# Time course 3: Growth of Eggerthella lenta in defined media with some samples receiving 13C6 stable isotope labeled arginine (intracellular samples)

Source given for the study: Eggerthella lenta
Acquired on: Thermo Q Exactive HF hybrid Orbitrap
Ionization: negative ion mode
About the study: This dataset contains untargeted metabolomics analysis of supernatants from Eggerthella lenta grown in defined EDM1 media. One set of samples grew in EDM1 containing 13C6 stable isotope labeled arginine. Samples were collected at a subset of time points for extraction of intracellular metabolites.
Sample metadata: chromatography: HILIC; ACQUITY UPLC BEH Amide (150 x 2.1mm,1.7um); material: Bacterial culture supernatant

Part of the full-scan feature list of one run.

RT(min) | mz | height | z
2.16 | 187.0976 | 1.5e4 | -
2.16 | 153.0193 | 1.4e4 | -
2.17 | 190.9208 | 1.4e4 | -
2.19 | 146.9416 | 2.4e4 | -
2.20 | 112.0405 | 2.8e4 | -
2.20 | 139.0513 | 1.6e4 | -
2.20 | 210.8674 | 1.4e4 | -
2.21 | 129.0558 | 2.3e5 | -
2.21 | 187.8134 | 2.3e4 | -
2.21 | 256.8223 | 1.3e4 | -
2.22 | 172.0074 | 1.8e4 | -
2.22 | 186.8642 | 1.7e4 | -
2.22 | 128.0176 | 1.6e4 | -
2.22 | 210.0257 | 1.3e4 | -
2.23 | 171.0122 | 5.8e4 | -
2.23 | 147.0300 | 5.5e4 | -
2.23 | 222.0595 | 4.5e4 | -
2.23 | 316.9094 | 2.4e4 | -
2.23 | 191.0005 | 2.0e4 | -
2.23 | 376.8128 | 1.5e4 | -
2.23 | 188.9494 | 1.3e4 | -
2.25 | 325.8624 | 2.6e4 | -
2.25 | 158.0459 | 2.0e4 | -
2.25 | 299.8663 | 1.7e4 | -
2.25 | 192.9109 | 1.5e4 | -
2.25 | 358.8264 | 1.3e4 | -
2.26 | 343.0218 | 4.3e4 | -
2.26 | 317.8304 | 3.8e4 | -
2.26 | 214.9356 | 2.5e4 | -
2.26 | 292.8701 | 1.5e4 | -
2.26 | 136.8946 | 1.4e4 | -
2.27 | 197.8080 | 4.5e4 | -
2.27 | 305.0130 | 1.8e4 | -
2.27 | 134.8946 | 1.4e4 | -
2.31 | 91.0203 | 4.8e4 | -
2.31 | 91.0071 | 2.0e4 | -
2.32 | 297.8692 | 2.0e4 | -
2.33 | 63.9926 | 3.8e4 | -
2.33 | 231.9948 | 2.2e4 | -
2.34 | 100.9461 | 3.9e4 | -
